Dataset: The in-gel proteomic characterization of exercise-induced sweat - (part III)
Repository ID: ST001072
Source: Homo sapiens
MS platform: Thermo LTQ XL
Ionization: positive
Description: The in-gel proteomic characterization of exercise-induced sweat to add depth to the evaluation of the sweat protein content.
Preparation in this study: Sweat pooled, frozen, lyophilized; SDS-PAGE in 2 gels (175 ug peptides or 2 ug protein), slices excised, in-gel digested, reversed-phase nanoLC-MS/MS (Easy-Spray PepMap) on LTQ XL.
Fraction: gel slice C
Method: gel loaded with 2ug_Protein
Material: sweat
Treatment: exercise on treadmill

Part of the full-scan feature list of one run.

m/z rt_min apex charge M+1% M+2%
454.902 21.03 9.3e4 - - -
667.738 21.03 9.0e4 2 84 -
523.284 21.28 4.8e5 2 50 -
758.414 21.28 3.7e5 1 34 -
932.479 21.28 2.4e5 1 39 -
845.446 21.28 1.6e5 - - -
379.711 21.28 1.5e5 2 31 -
722.324 21.39 1.6e7 2 73 -
1443.640 21.39 2.7e6 1 67 31
1167.494 21.39 1.7e6 1 54 19
733.313 21.39 1.0e6 2 70 -
689.327 21.39 7.9e5 1 30 6
741.296 21.39 7.5e5 2 64 -
1045.563 21.39 6.4e5 1 59 17
1007.463 21.39 5.2e5 - - -
584.250 21.39 4.3e5 2 51 -
878.420 21.39 4.1e5 1 43 -
749.282 21.39 3.0e5 2 64 -
437.184 21.39 2.6e5 - - -
661.362 21.39 1.9e5 1 29 -
752.287 21.39 1.5e5 - - -
590.325 21.39 1.2e5 - - -
748.780 21.39 1.1e5 - - -
770.382 21.39 1.0e5 - - -
641.293 21.39 9.6e4 - - -
745.793 21.39 9.3e4 - - -
423.227 21.39 9.0e4 - - -
819.383 21.49 1.9e5 - - -
513.257 21.62 1.2e5 3 121 -
769.382 21.62 8.3e4 - - -
395.239 21.73 8.3e5 2 41 -
676.386 21.73 6.7e5 1 32 -
630.363 21.73 1.0e5 1 30 -
999.443 21.73 8.7e4 - - -
789.470 21.83 3.8e6 1 40 -
772.437 21.83 2.2e6 1 41 9
577.318 21.83 1.2e6 1 29 -
729.331 21.83 9.4e5 2 70 -
794.419 21.83 1.8e5 1 36 -
627.806 21.83 1.3e5 - - -
386.722 21.83 1.1e5 2 46 -
763.804 21.83 1.1e5 2 64 -
1181.509 21.83 1.0e5 1 39 -
1457.655 21.83 8.1e4 1 89 -
484.066 21.83 7.6e4 - - -
786.453 22.07 1.3e5 - - -
681.767 22.32 1.0e5 2 81 -
645.750 22.45 1.6e5 1 33 -
717.769 22.57 3.0e6 1 42 -
724.274 22.57 2.1e5 - - -
729.261 22.57 1.3e5 - - -
443.040 22.70 1.4e6 - - -
445.035 22.70 2.5e5 1 11 -
522.714 22.70 9.2e4 - - -
768.288 22.81 1.5e6 2 84 -
423.054 22.81 1.3e5 - - -
1535.570 22.81 8.0e4 1 70 39
904.396 22.81 7.6e4 - - -
663.417 22.93 1.8e5 1 35 -
530.281 22.93 1.6e5 - - -
724.777 23.06 7.2e5 2 72 -
1025.470 23.06 2.2e5 1 55 13
1448.547 23.06 1.6e5 1 82 36
1055.394 23.06 9.4e4 1 34 -
444.044 23.18 1.9e5 - - -
762.284 23.18 1.3e5 2 81 -
1105.108 23.18 1.1e5 - - -
1105.441 23.18 7.6e4 - - -
660.403 23.31 6.0e5 1 28 5
467.262 23.31 5.7e5 2 46 -
933.517 23.31 4.1e5 1 52 12
820.433 23.31 4.0e5 1 42 9
575.680 23.31 2.3e5 - - -
460.287 23.31 2.2e5 - - -
559.355 23.31 2.1e5 1 22 -
575.880 23.31 1.6e5 - - -
445.016 23.31 1.5e5 - - -
575.479 23.31 1.5e5 1 20 -
576.080 23.31 1.3e5 - - -
465.022 23.31 1.2e5 1 14 15
474.977 23.31 1.1e5 1 14 -
719.348 23.31 9.6e4 2 45 -
719.599 23.31 9.4e4 - - -
643.317 23.31 8.0e4 - - -
459.004 23.44 1.2e5 1 13 19
421.058 23.56 7.3e5 1 11 -
717.805 23.56 4.7e5 - - -
636.259 23.56 1.5e5 2 64 -
729.331 23.67 1.4e5 2 68 -
842.508 23.76 3.4e6 1 42 12
672.403 23.76 2.2e6 1 33 -
743.440 23.76 2.1e6 1 36 8
472.287 23.76 1.7e6 1 23 3
528.251 23.76 1.4e6 1 3 -
660.062 23.76 1.4e6 2 41 -
528.451 23.76 1.1e6 - - -
571.355 23.76 1.1e6 1 28 5
659.811 23.76 1.0e6 2 111 -
421.758 23.76 9.2e5 2 45 -
528.050 23.76 8.3e5 - - -
528.651 23.76 5.0e5 - - -
385.255 23.76 4.1e5 1 16 -
528.852 23.76 2.9e5 - - -
655.557 23.76 2.4e5 2 84 -
412.752 23.76 2.3e5 2 34 -
524.646 23.76 2.1e5 - - -
596.350 23.76 1.7e5 - - -
725.429 23.76 1.6e5 1 33 -
864.490 23.76 1.5e5 1 43 -
525.046 23.76 1.5e5 - - -
793.713 23.76 1.5e5 3 100 -
440.731 23.76 1.3e5 2 52 -
510.266 23.76 1.3e5 1 29 -
595.536 23.76 1.1e5 - - -
525.247 23.76 1.0e5 - - -
368.229 23.76 9.6e4 - - -
680.964 23.76 9.3e4 - - -
359.192 23.76 8.9e4 - - -
372.224 23.76 7.7e4 - - -
798.322 23.85 3.7e5 - - -
499.298 23.85 2.7e5 1 20 -
655.807 23.85 2.4e5 2 51 -
655.309 23.85 1.3e5 - - -
531.054 23.95 3.8e5 - - -
663.566 23.95 2.8e5 2 61 -
531.254 23.95 2.7e5 - - -
530.853 23.95 2.4e5 - - -
663.315 23.95 2.1e5 2 129 -
531.454 23.95 1.4e5 - - -
802.429 23.95 1.3e5 1 41 -
531.655 23.95 9.4e4 - - -
951.441 24.06 3.4e5 - - -
428.765 24.06 3.0e5 2 50 -
500.237 24.06 2.3e5 - - -
666.312 24.06 2.2e5 3 78 -
723.330 24.06 2.1e5 1 31 -
626.286 24.06 8.5e4 1 20 22
645.878 24.17 5.6e5 2 63 -
408.223 24.17 1.4e5 - - -
564.852 24.29 1.5e6 - - -
697.872 24.29 2.0e5 2 77 -
872.544 24.29 1.4e5 - - -
587.375 24.29 7.9e4 - - -
488.307 24.29 7.5e4 - - -
435.773 24.54 6.6e5 2 41 -
507.740 24.54 2.9e5 2 32 -
676.317 24.54 1.9e5 3 100 -
507.489 24.54 1.7e5 2 95 -
1013.972 24.54 1.1e5 2 72 -
628.959 24.54 8.9e4 3 96 -
857.132 24.92 1.4e5 2 61 -
654.787 25.05 1.3e5 - - -
654.536 25.05 1.1e5 2 118 -
647.285 25.30 4.3e6 2 50 -
647.034 25.30 3.1e6 2 110 -
518.029 25.30 7.9e5 - - -
518.229 25.30 7.1e5 - - -
517.828 25.30 5.9e5 - - -
567.763 25.30 4.2e5 2 43 -
605.241 25.30 3.8e5 2 65 -
518.429 25.30 3.8e5 - - -
548.699 25.30 2.8e5 2 39 -
862.376 25.30 2.5e5 3 142 -
622.517 25.30 2.2e5 2 39 -
622.267 25.30 1.8e5 2 92 -
518.629 25.30 1.8e5 - - -
661.783 25.30 1.5e5 2 62 -
784.001 25.30 1.4e5 - - -
623.280 25.30 1.2e5 1 47 -
860.265 25.30 1.1e5 - - -
591.244 25.30 9.8e4 - - -
521.032 25.41 2.6e5 - - -
632.284 25.41 2.3e5 - - -
487.748 25.41 1.6e5 2 48 -
521.231 25.41 1.3e5 - - -
612.249 25.41 1.1e5 - - -
555.707 25.41 1.0e5 2 48 -
673.632 25.41 8.9e4 - - -
626.021 25.41 8.7e4 - - -
804.292 25.41 7.9e4 - - -
650.788 25.52 1.6e6 2 48 -
900.514 25.52 1.2e6 1 47 12
650.538 25.52 1.1e6 2 119 -
520.832 25.52 3.0e5 - - -
520.631 25.52 2.0e5 - - -
867.383 25.52 9.8e4 3 95 -
654.542 25.65 3.0e5 - - -
654.292 25.65 2.9e5 - - -
654.041 25.65 2.1e5 - - -
798.327 25.65 1.2e5 - - -
573.054 25.78 1.3e5 1 15 20
657.802 25.78 1.1e5 2 47 -
657.552 25.78 9.7e4 2 90 -
487.268 25.78 8.4e4 2 38 -
973.530 25.78 8.3e4 - - -
595.036 25.92 1.3e5 1 26 28
685.283 26.17 1.0e5 - - -
685.033 26.17 8.2e4 2 125 -
738.395 26.30 2.6e6 - - -
655.805 26.30 1.5e6 1 5 -
655.554 26.30 9.7e5 2 107 -
656.306 26.30 5.4e5 - - -
1012.523 26.30 1.8e5 1 57 -
659.312 26.41 3.9e5 2 50 -
659.058 26.41 2.7e5 2 102 -
590.303 26.52 4.5e5 2 49 -
644.822 26.52 1.4e5 - - -
1179.599 26.52 1.2e5 1 55 -
887.493 26.52 1.1e5 - - -
645.367 26.52 1.0e5 - - -
758.450 26.52 8.4e4 - - -
855.726 26.65 1.1e5 3 123 -
601.507 26.77 8.0e5 2 62 -
601.257 26.77 6.5e5 2 112 -
801.340 26.77 6.0e5 3 115 -
1201.508 26.77 2.3e5 2 135 -
763.400 26.77 1.4e5 - - -
713.303 26.77 8.4e4 3 89 -
1069.954 26.77 8.1e4 2 69 -
927.492 26.86 4.7e6 - - -
1121.470 26.86 9.7e5 1 58 -
588.345 26.86 3.7e5 - - -
561.238 26.86 3.0e5 - - -
653.121 26.86 2.5e5 - - -
645.026 26.86 2.3e5 2 52 -
783.745 26.86 1.8e5 - - -
652.954 26.86 1.8e5 3 122 -
644.775 26.86 1.8e5 2 87 -
783.544 26.86 1.6e5 - - -
783.344 26.86 1.6e5 - - -
388.230 26.86 1.4e5 - - -
653.455 26.86 1.4e5 - - -
652.787 26.86 1.1e5 1 21 -
783.945 26.86 8.4e4 - - -
783.143 26.86 7.6e4 1 57 -
1442.256 26.96 1.9e5 - - -
717.388 26.96 1.6e5 1 37 -
1442.925 26.96 1.5e5 - - -
655.291 26.96 1.0e5 3 108 -
786.548 26.96 9.3e4 - - -
648.780 26.96 7.9e4 - - -
480.784 27.05 2.7e6 2 56 -
685.434 27.05 2.3e6 1 35 6
960.561 27.05 1.1e6 1 54 14
813.493 27.05 6.9e5 1 37 11
571.391 27.05 6.3e5 1 28 5
796.466 27.05 6.1e5 1 41 9
500.354 27.05 4.5e5 1 21 -
387.271 27.05 4.2e5 1 20 -
472.271 27.05 2.4e5 2 43 -
1442.590 27.05 1.6e5 - - -
407.250 27.05 1.4e5 2 33 -
668.408 27.05 1.1e5 1 43 -
499.757 27.05 1.0e5 2 44 -
696.402 27.05 1.0e5 - - -
390.176 27.05 9.6e4 - - -
786.147 27.05 8.8e4 - - -
1203.831 27.16 1.4e5 3 167 -
1218.176 27.16 8.1e4 - - -
883.370 27.27 3.2e5 - - -
605.011 27.27 1.0e5 2 42 -
607.319 27.40 7.5e4 - - -
618.270 27.53 3.2e5 2 42 -
618.019 27.53 2.5e5 2 100 -
595.307 27.80 1.0e6 1 29 -
1036.530 27.80 8.5e5 - - -
694.376 27.80 7.3e5 - - -
519.269 27.80 8.9e4 - - -
820.471 27.99 3.2e6 2 95 -
547.316 27.99 2.2e6 3 95 -
589.329 27.99 2.1e6 1 25 4
490.261 27.99 1.6e6 1 18 -
900.513 27.99 1.3e6 1 45 14
740.429 27.99 1.2e6 1 36 8
702.413 27.99 1.2e6 1 35 7
803.461 27.99 9.9e5 1 41 10
450.760 27.99 8.7e5 2 38 -
831.462 27.99 6.0e5 2 91 -
938.529 27.99 5.7e5 1 48 15
541.313 27.99 4.5e5 3 108 -
361.219 27.99 4.5e5 1 11 -
453.281 27.99 3.9e5 1 21 -
1051.613 27.99 3.6e5 1 52 20
706.890 27.99 3.1e5 2 92 -
839.445 27.99 2.9e5 2 96 -
920.518 27.99 2.5e5 1 33 -
722.418 27.99 2.5e5 1 32 -
552.349 27.99 2.5e5 1 28 -
513.265 27.99 2.1e5 1 21 -
842.454 27.99 2.1e5 2 82 -
412.218 27.99 2.1e5 - - -
639.381 27.99 2.1e5 1 30 -
361.713 27.99 2.0e5 - - -
1088.593 27.99 1.9e5 1 80 -
517.305 27.99 1.8e5 2 35 -
495.254 27.99 1.8e5 - - -
847.430 27.99 1.7e5 2 62 -
526.310 27.99 1.6e5 2 55 -
394.208 27.99 1.6e5 - - -
1001.562 27.99 1.5e5 1 55 -
621.371 27.99 1.4e5 - - -
575.844 27.99 1.4e5 2 88 -
1187.661 27.99 1.3e5 1 50 -
1639.936 27.99 1.2e5 - - -
712.434 27.99 1.2e5 - - -
832.947 27.99 9.9e4 - - -
524.354 27.99 9.4e4 - - -
882.503 27.99 9.2e4 - - -
560.300 27.99 8.7e4 3 73 -
472.250 27.99 8.7e4 - - -
711.366 27.99 8.5e4 - - -
535.310 27.99 7.7e4 - - -
696.402 27.99 7.7e4 - - -
772.063 28.07 1.6e5 - - -
469.768 28.07 1.2e5 2 70 -
465.592 28.07 8.0e4 3 45 -
618.270 28.29 1.7e5 2 46 -
618.019 28.29 1.4e5 - - -
397.208 28.42 1.3e5 - - -
414.234 28.42 7.6e4 - - -
547.076 28.64 1.1e5 - - -
547.277 28.64 7.9e4 - - -
829.398 28.77 2.6e5 - - -
730.885 28.90 1.0e5 - - -
487.258 28.90 1.0e5 - - -
775.368 29.03 9.5e4 2 69 -
858.928 29.15 3.8e5 2 77 -
647.026 29.29 8.6e4 - - -
646.776 29.29 7.5e4 2 118 -
625.279 29.42 1.2e5 - - -
625.028 29.42 7.7e4 - - -
1422.574 29.42 7.5e4 3 241 -
651.321 29.55 2.4e5 2 62 -
1012.523 29.55 1.5e5 1 51 19
506.764 29.55 1.1e5 2 49 -
735.892 29.81 8.6e4 - - -
566.079 30.07 9.3e4 - - -
565.878 30.07 8.7e4 - - -
559.876 30.45 1.9e6 - - -
560.076 30.45 1.6e6 1 1 -
559.676 30.45 1.3e6 - - -
560.277 30.45 9.0e5 - - -
560.477 30.45 4.4e5 - - -
699.343 30.45 4.1e5 1 36 -
809.450 30.45 3.8e5 1 39 8
700.095 30.45 3.3e5 - - -
595.355 30.45 2.2e5 1 22 -
556.475 30.45 1.3e5 - - -
696.366 30.45 1.3e5 - - -
547.076 30.45 1.1e5 - - -
556.274 30.45 9.7e4 - - -
567.360 30.45 8.5e4 - - -
547.277 30.45 7.6e4 - - -
580.940 30.45 7.6e4 - - -
908.519 30.45 7.5e4 1 65 -
756.424 30.57 1.9e6 2 81 -
670.313 30.57 5.9e5 3 101 -
1004.967 30.57 3.2e5 2 93 -
562.679 30.57 3.2e5 - - -
562.879 30.57 3.2e5 - - -
562.479 30.57 2.6e5 - - -
563.078 30.57 1.8e5 - - -
933.930 30.57 1.5e5 2 101 -
1088.593 30.57 1.2e5 1 44 -
706.889 30.57 1.1e5 2 94 -
860.396 30.57 9.9e4 2 96 -
702.846 30.57 9.8e4 2 97 -
563.278 30.57 7.8e4 - - -
913.905 30.95 8.0e4 1 46 -
582.317 30.95 7.9e4 2 62 -
489.952 31.08 2.2e6 - - -
613.438 31.08 1.4e6 - - -
514.370 31.08 1.4e6 - - -
855.409 31.08 3.7e5 - - -
702.392 31.08 3.5e5 1 37 7
351.700 31.08 1.8e5 2 30 -
605.339 31.08 1.2e5 - - -
359.203 31.08 8.0e4 - - -
978.539 31.08 7.6e4 1 66 -
590.276 31.19 8.6e4 - - -
848.662 31.42 2.0e5 - - -
848.412 31.42 2.0e5 2 76 -
848.161 31.42 9.6e4 1 83 -
697.334 31.55 4.1e5 2 53 -
906.408 31.55 1.1e5 - - -
663.916 31.68 1.4e5 - - -
663.715 31.68 1.0e5 - - -
664.116 31.68 9.0e4 - - -
663.514 31.68 7.8e4 - - -
677.353 31.96 1.3e5 2 66 -
905.907 31.96 1.2e5 - - -
913.905 32.10 6.5e5 2 98 -
589.327 32.10 9.7e4 - - -
637.648 32.20 2.9e6 3 101 -
955.968 32.20 2.0e6 2 108 -
719.328 32.20 1.3e6 1 37 5
851.413 32.20 9.7e5 1 42 -
961.454 32.20 7.9e5 - - -
950.482 32.20 6.8e5 1 50 -
832.412 32.20 6.7e5 1 41 -
